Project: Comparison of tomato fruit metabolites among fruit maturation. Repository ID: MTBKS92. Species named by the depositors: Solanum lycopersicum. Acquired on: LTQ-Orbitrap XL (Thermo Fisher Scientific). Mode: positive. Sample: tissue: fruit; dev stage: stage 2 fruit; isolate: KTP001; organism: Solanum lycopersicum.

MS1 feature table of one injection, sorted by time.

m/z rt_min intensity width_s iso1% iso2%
274.165 9.49 4.2e4 36 - -
316.212 9.49 3.8e4 23 - -
517.155 9.52 3.9e4 18 - -
398.202 9.55 7.6e4 14 20 -
177.055 9.55 4.7e4 33 - -
327.071 9.55 4.7e4 12 - -
248.128 9.58 3.5e4 16 - -
532.250 9.61 4.3e4 12 - -
327.076 9.64 4.4e4 7 - -
376.160 9.67 1.7e5 13 14 -
323.160 9.67 6.1e4 13 - -
197.081 9.67 3.7e4 18 - -
235.176 9.67 3.4e4 26 - -
258.170 9.70 7.4e4 13 - -
327.107 9.73 9.7e4 15 17 -
276.180 9.73 8.9e4 15 - -
379.136 9.73 4.3e4 8 - -
147.044 9.73 3.3e4 17 - -
165.055 9.76 2.1e5 17 13 -
244.118 9.79 8.3e4 21 - -
327.050 9.79 5.7e4 22 - -
195.065 9.82 9.7e4 17 - -
153.127 9.82 6.6e4 17 - -
344.134 9.82 4.4e4 17 - -
163.039 9.86 2.1e5 8 - -
374.145 9.89 5.0e4 15 - -
291.174 9.89 4.6e4 15 23 -
171.138 9.89 3.9e4 15 - -
411.162 9.98 8.0e4 16 27 -
121.101 9.98 3.4e4 63 - -
434.238 10.01 1.0e5 18 20 -
443.100 10.04 4.1e4 16 - -
413.139 10.04 3.5e4 14 - -
131.086 10.07 1.7e5 16 8 -
191.107 10.07 9.4e4 17 24 -
199.197 10.07 6.0e4 10 - -
794.381 10.07 4.1e4 10 59 -
214.067 10.07 4.1e4 14 - -
578.232 10.07 3.5e4 22 - -
389.180 10.10 7.3e4 14 19 -
